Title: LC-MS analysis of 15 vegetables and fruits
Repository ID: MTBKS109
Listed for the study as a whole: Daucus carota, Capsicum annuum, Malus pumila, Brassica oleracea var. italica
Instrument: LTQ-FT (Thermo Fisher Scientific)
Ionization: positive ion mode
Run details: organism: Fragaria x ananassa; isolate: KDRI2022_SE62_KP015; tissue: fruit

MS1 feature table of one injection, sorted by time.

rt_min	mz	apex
63.86	311.220	4.0e3
63.92	675.750	2.5e4
63.92	519.115	6.7e3
63.98	611.604	5.7e3
63.98	747.858	5.6e3
63.98	325.113	4.3e3
64.04	272.221	6.8e3
64.16	847.069	6.6e3
64.16	215.164	5.6e3
64.16	673.644	4.1e3
64.21	469.331	3.0e4
64.21	224.012	5.8e3
64.26	487.341	4.6e4
64.26	376.287	8.0e3
64.31	381.243	1.1e4
64.37	670.701	8.1e3
64.37	378.248	5.2e3
64.42	344.267	5.8e3
64.50	1120.605	1.0e4
64.55	750.204	2.0e4
64.63	675.750	2.6e4
64.63	964.829	1.6e4
64.63	967.411	1.2e4
64.63	839.163	8.0e3
64.76	326.186	4.6e4
64.76	748.643	1.3e4
64.76	1124.102	8.3e3
64.83	751.768	7.2e3
64.94	289.236	7.0e3
64.94	250.209	4.1e3
64.94	289.092	3.8e3
65.12	397.233	7.7e3
65.12	224.012	4.4e3
65.24	254.102	6.4e3
65.30	230.248	6.2e4
65.30	841.120	9.3e3
65.30	508.274	8.8e3
65.35	843.096	2.0e4
65.35	671.963	1.7e4
65.35	357.245	1.5e4
